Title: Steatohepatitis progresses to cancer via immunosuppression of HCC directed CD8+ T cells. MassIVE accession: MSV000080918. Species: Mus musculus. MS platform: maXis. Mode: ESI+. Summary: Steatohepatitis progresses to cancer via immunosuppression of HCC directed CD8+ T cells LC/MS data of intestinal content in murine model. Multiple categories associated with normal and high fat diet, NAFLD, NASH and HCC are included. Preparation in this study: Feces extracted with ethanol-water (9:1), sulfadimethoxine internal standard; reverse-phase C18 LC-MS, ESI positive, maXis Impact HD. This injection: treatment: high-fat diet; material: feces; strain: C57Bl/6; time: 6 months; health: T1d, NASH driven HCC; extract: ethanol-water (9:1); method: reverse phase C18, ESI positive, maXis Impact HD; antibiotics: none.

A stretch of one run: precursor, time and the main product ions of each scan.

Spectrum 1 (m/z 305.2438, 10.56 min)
m/z 95.0834 | 9 / 127.0750 | 9 / 205.1929 | 10 / 212.2143 | 13 / 261.2515 | 5 / 263.0817 | 10 / 273.8849 | 10 / 278.0845 | 7 / 303.0898 | 15 / 305.2424 | 100

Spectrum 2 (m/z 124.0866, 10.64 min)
m/z 80.0502 | 4 / 124.0872 | 100

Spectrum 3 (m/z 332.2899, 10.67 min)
m/z 108.0152 | 10 / 109.0899 | 9 / 113.0010 | 10 / 173.0636 | 10 / 253.0820 | 10 / 291.8979 | 9 / 303.1758 | 10 / 312.2947 | 17 / 315.0870 | 11 / 332.2893 | 100

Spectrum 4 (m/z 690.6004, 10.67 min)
m/z 332.2896 | 38 / 333.2978 | 8 / 381.2976 | 100 / 382.3037 | 11 / 383.3090 | 4 / 687.4576 | 4 / 687.5450 | 5

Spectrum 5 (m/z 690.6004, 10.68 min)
m/z 213.1592 | 3 / 332.2898 | 47 / 333.2979 | 8 / 355.2589 | 4 / 381.2965 | 100 / 382.2981 | 17 / 383.3055 | 6 / 687.4402 | 5 / 687.5547 | 4 / 688.5670 | 3

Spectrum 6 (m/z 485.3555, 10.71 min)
m/z 203.0672 | 16 / 258.1458 | 9 / 265.1786 | 8 / 343.2218 | 9 / 357.2322 | 8 / 421.2875 | 8 / 468.3565 | 9 / 483.2844 | 21 / 483.3434 | 88 / 485.3549 | 100

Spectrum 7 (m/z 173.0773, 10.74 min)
m/z 102.9399 | 6 / 104.0724 | 6 / 119.9465 | 12 / 130.0571 | 11 / 133.9314 | 5 / 154.0868 | 8 / 155.9670 | 9 / 173.0782 | 100

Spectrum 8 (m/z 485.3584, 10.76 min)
m/z 93.0615 | 5 / 122.9053 | 6 / 132.9744 | 6 / 135.0754 | 5 / 251.9048 | 6 / 279.1350 | 5 / 313.2701 | 10 / 482.3396 | 6 / 483.3481 | 31 / 485.3549 | 100

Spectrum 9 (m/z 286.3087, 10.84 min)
m/z 160.0315 | 12 / 215.8657 | 13 / 221.8750 | 8 / 226.9501 | 7 / 231.1273 | 10 / 284.2921 | 26 / 284.3265 | 12 / 286.3118 | 100

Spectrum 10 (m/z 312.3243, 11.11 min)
m/z 88.0746 | 8 / 125.1351 | 7 / 137.0647 | 6 / 152.0288 | 6 / 195.1125 | 6 / 213.0628 | 6 / 228.1138 | 4 / 270.2770 | 5 / 291.1697 | 6 / 312.3234 | 100

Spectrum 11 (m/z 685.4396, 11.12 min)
m/z 86.0974 | 14 / 353.2466 | 17 / 389.2601 | 25 / 611.3552 | 19 / 618.3481 | 12 / 671.5214 | 16 / 682.7334 | 12 / 683.4067 | 12 / 683.4869 | 15 / 685.4326 | 100

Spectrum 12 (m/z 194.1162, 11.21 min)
m/z 85.9577 | 4 / 120.0840 | 6 / 121.0543 | 5 / 124.0688 | 4 / 135.0426 | 37 / 135.0923 | 9 / 194.1148 | 100

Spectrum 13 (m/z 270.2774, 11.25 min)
m/z 133.0015 | 6 / 140.9596 | 8 / 176.0134 | 7 / 214.2103 | 10 / 214.8706 | 6 / 270.2804 | 100

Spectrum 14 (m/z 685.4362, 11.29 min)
m/z 95.0867 | 6 / 199.1126 | 5 / 253.1181 | 5 / 367.3131 | 9 / 382.2216 | 5 / 618.0214 | 7 / 682.4427 | 5 / 683.0754 | 6 / 683.4774 | 9 / 685.4383 | 100

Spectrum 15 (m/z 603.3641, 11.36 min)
m/z 334.2521 | 5 / 370.2433 | 8 / 583.4561 | 5 / 600.4357 | 7 / 600.4695 | 17 / 600.5099 | 6 / 601.3677 | 10 / 601.4279 | 7 / 601.4679 | 8 / 603.3672 | 100

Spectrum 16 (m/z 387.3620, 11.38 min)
m/z 101.0755 | 88 / 111.1116 | 76 / 161.1158 | 82 / 177.1540 | 91 / 179.1418 | 91 / 221.1878 | 97 / 301.1966 | 82 / 325.9515 | 85 / 385.1753 | 100 / 385.3341 | 79

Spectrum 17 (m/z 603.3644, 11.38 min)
m/z 164.1133 | 9 / 245.2218 | 8 / 437.2302 | 10 / 582.4719 | 8 / 600.4564 | 13 / 600.5019 | 8 / 601.3370 | 9 / 601.4695 | 19 / 601.5256 | 11 / 603.3625 | 100

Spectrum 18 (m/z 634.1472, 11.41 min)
m/z 279.2292 | 11 / 281.0508 | 8 / 335.1549 | 7 / 353.3370 | 7 / 356.0661 | 10 / 357.0659 | 14 / 630.4175 | 7 / 631.4571 | 8 / 632.4560 | 10 / 634.1516 | 100

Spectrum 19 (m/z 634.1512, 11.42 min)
m/z 133.1017 | 11 / 225.0370 | 9 / 357.0729 | 9 / 358.0684 | 8 / 371.0958 | 10 / 373.0909 | 10 / 373.1018 | 12 / 450.1259 | 8 / 631.3873 | 18 / 634.1545 | 100

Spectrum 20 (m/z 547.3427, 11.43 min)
m/z 145.1037 | 7 / 209.1524 | 6 / 219.1697 | 6 / 529.4277 | 7 / 529.4880 | 6 / 544.3969 | 23 / 544.5179 | 12 / 545.3446 | 11 / 545.4208 | 19 / 547.3395 | 100

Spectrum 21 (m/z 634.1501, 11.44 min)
m/z 226.0404 | 11 / 260.2416 | 8 / 287.0085 | 8 / 307.2646 | 9 / 357.0763 | 13 / 373.1052 | 15 / 375.0969 | 9 / 449.1241 | 8 / 631.4340 | 13 / 634.1498 | 100

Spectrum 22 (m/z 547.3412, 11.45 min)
m/z 163.0719 | 6 / 164.0661 | 6 / 202.0516 | 6 / 321.9989 | 7 / 400.0360 | 7 / 526.3851 | 7 / 544.4150 | 17 / 545.3633 | 12 / 545.4185 | 17 / 547.3369 | 100

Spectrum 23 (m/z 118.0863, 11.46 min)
m/z 116.9690 | 13 / 117.1071 | 5 / 117.9555 | 12 / 118.0856 | 100

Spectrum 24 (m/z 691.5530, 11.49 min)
m/z 159.1135 | 5 / 213.1622 | 5 / 245.1566 | 4 / 337.2505 | 8 / 355.2624 | 100 / 356.2655 | 20 / 373.2695 | 9 / 637.5204 | 15 / 638.5237 | 9 / 655.5352 | 7

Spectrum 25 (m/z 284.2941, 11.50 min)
m/z 80.9486 | 9 / 197.1309 | 7 / 219.9020 | 6 / 241.1247 | 7 / 251.9076 | 8 / 261.8928 | 7 / 279.9064 | 7 / 280.9044 | 17 / 282.2482 | 18 / 284.2907 | 100

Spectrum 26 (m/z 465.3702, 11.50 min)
m/z 101.0872 | 7 / 177.1135 | 6 / 225.1113 | 7 / 300.8662 | 5 / 305.2339 | 5 / 321.0727 | 5 / 341.2538 | 6 / 445.2620 | 6 / 463.3618 | 18 / 465.3713 | 100

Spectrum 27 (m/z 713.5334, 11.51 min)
m/z 184.0754 | 5 / 252.2360 | 2 / 558.5266 | 3 / 650.3345 | 3 / 709.8845 | 2 / 710.4261 | 3 / 710.5351 | 5 / 711.5063 | 5 / 711.5891 | 2 / 713.5311 | 100

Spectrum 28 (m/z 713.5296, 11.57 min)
m/z 86.0979 | 13 / 174.9930 | 11 / 184.0775 | 14 / 357.2686 | 13 / 412.1007 | 13 / 436.2551 | 12 / 538.5193 | 14 / 545.3538 | 13 / 597.4263 | 12 / 713.5319 | 100

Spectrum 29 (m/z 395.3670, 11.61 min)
m/z 124.9953 | 9 / 133.1012 | 21 / 163.1459 | 9 / 213.1582 | 10 / 229.1436 | 10 / 270.7806 | 12 / 296.3034 | 9 / 329.3252 | 10 / 338.3407 | 23 / 395.3636 | 100

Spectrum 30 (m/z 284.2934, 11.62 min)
m/z 84.0842 | 4 / 85.0987 | 4 / 89.0598 | 3 / 199.2133 | 3 / 210.9045 | 3 / 243.8804 | 6 / 261.8887 | 5 / 263.8952 | 5 / 279.9061 | 7 / 284.2922 | 100

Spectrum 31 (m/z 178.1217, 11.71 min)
m/z 91.0537 | 4 / 119.0456 | 11 / 127.9847 | 9 / 128.9620 | 7 / 135.0923 | 4 / 137.1305 | 4 / 161.1326 | 6 / 178.1205 | 100

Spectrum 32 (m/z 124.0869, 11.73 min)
m/z 107.0589 | 1 / 124.0868 | 100

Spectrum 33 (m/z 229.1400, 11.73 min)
m/z 182.0927 | 8 / 182.1181 | 12 / 186.9509 | 12 / 187.0474 | 8 / 190.0950 | 11 / 213.1155 | 9 / 226.9051 | 4 / 229.1380 | 100

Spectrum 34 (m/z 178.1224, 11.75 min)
m/z 115.0565 | 6 / 119.0463 | 15 / 128.9569 | 4 / 153.9389 | 9 / 155.9312 | 4 / 163.1159 | 8 / 171.9539 | 8 / 178.1201 | 100

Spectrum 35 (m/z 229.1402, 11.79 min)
m/z 146.9541 | 5 / 148.0856 | 7 / 184.8881 | 18 / 187.9892 | 8 / 227.0609 | 4 / 229.1421 | 100

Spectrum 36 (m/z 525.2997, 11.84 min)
m/z 235.1928 | 3 / 468.2228 | 7 / 469.1821 | 3 / 469.2378 | 11 / 469.4447 | 3 / 470.2489 | 5 / 522.5909 | 13 / 523.2034 | 4 / 523.4079 | 3 / 525.2983 | 100

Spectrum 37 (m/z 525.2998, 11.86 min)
m/z 256.2964 | 3 / 342.3191 | 5 / 468.2319 | 8 / 469.2335 | 8 / 485.3674 | 9 / 522.5981 | 10 / 523.3314 | 3 / 523.3787 | 6 / 523.5952 | 7 / 525.3016 | 100

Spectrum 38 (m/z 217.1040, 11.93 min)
m/z 90.9723 | 11 / 125.0192 | 8 / 149.0668 | 8 / 174.9587 | 11 / 217.1033 | 100

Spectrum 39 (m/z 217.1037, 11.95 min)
m/z 80.9481 | 10 / 133.9263 | 18 / 174.9527 | 10 / 217.1068 | 100

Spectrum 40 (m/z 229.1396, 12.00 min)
m/z 82.0739 | 11 / 145.9533 | 5 / 148.0896 | 11 / 181.9822 | 8 / 184.8814 | 16 / 185.8740 | 10 / 187.0709 | 12 / 189.1140 | 11 / 205.0513 | 7 / 229.1404 | 100

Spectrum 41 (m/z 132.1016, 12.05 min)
m/z 86.0975 | 96 / 122.9731 | 3 / 132.1031 | 100

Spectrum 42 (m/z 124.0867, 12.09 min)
m/z 74.9378 | 2 / 124.0869 | 100

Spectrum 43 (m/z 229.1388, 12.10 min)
m/z 80.9480 | 8 / 119.9744 | 7 / 141.9837 | 8 / 145.9507 | 17 / 159.0485 | 7 / 182.8887 | 9 / 184.8880 | 7 / 193.1323 | 7 / 211.1278 | 11 / 229.1379 | 100

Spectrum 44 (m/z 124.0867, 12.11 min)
m/z 123.0901 | 18 / 124.0389 | 21 / 124.0869 | 100

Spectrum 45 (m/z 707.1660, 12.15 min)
m/z 184.0740 | 13 / 223.0607 | 14 / 225.0434 | 13 / 227.0420 | 9 / 299.0586 | 11 / 300.0586 | 15 / 355.0665 | 12 / 373.1001 | 9 / 705.5364 | 8 / 707.1673 | 100

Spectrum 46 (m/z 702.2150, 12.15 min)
m/z 223.0647 | 34 / 225.0406 | 32 / 285.0077 | 54 / 299.0594 | 48 / 355.0649 | 79 / 356.0740 | 33 / 359.0283 | 49 / 371.1018 | 100 / 445.1206 | 43 / 447.1137 | 25

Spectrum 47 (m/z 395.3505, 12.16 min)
m/z 156.1158 | 11 / 163.1573 | 12 / 189.0054 | 11 / 221.1224 | 15 / 263.2375 | 16 / 346.7891 | 13 / 348.7813 | 11 / 351.8336 | 16 / 379.3102 | 11 / 395.3453 | 100

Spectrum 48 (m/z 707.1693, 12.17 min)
m/z 184.0726 | 15 / 299.0623 | 8 / 301.0581 | 7 / 355.0637 | 7 / 357.0590 | 9 / 371.1004 | 8 / 373.0934 | 17 / 445.1277 | 7 / 447.1160 | 14 / 707.1706 | 100

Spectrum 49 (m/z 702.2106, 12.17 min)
m/z 223.0619 | 43 / 225.0415 | 68 / 285.0087 | 53 / 297.0797 | 32 / 299.0614 | 66 / 355.0691 | 83 / 359.0286 | 46 / 371.0995 | 100 / 445.1222 | 42 / 446.1273 | 29

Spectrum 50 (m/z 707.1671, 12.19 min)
m/z 184.0727 | 9 / 225.0420 | 6 / 357.0627 | 11 / 373.1004 | 7 / 374.0959 | 6 / 429.0799 | 7 / 447.1150 | 8 / 703.4925 | 7 / 704.5554 | 8 / 707.1677 | 100

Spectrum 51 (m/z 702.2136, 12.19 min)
m/z 184.0702 | 38 / 223.0623 | 75 / 224.0647 | 33 / 281.0472 | 35 / 285.0084 | 43 / 299.0604 | 96 / 355.0699 | 88 / 359.0230 | 42 / 371.1031 | 100 / 445.1158 | 50

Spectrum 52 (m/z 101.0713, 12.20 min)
m/z 81.0002 | 9 / 98.0094 | 8 / 101.0710 | 100

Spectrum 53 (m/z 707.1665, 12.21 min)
m/z 184.0753 | 12 / 223.0639 | 18 / 225.0388 | 9 / 355.0691 | 9 / 372.0927 | 9 / 373.0979 | 10 / 703.4213 | 9 / 703.4944 | 12 / 705.5210 | 11 / 707.1670 | 100

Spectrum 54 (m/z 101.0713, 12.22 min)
m/z 89.0021 | 12 / 98.0051 | 5 / 101.0716 | 100

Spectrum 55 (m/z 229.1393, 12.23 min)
m/z 137.9750 | 11 / 149.0710 | 11 / 163.9591 | 10 / 229.1395 | 100

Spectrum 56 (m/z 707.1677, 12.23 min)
m/z 132.0995 | 23 / 184.0731 | 49 / 355.0760 | 16 / 356.0686 | 16 / 357.0723 | 16 / 359.0311 | 24 / 372.1017 | 16 / 703.5447 | 15 / 705.4758 | 27 / 707.1705 | 100

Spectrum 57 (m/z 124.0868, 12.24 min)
m/z 107.0582 | 2 / 124.0873 | 100

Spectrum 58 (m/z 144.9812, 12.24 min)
m/z 98.0975 | 9 / 104.0413 | 8 / 121.9646 | 100 / 123.9682 | 13 / 131.9609 | 26 / 133.9630 | 5 / 135.9678 | 9 / 136.9696 | 7 / 144.9845 | 70

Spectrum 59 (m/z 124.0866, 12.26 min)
m/z 115.9655 | 1 / 124.0869 | 100

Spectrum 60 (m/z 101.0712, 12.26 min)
m/z 98.0092 | 8 / 101.0709 | 100
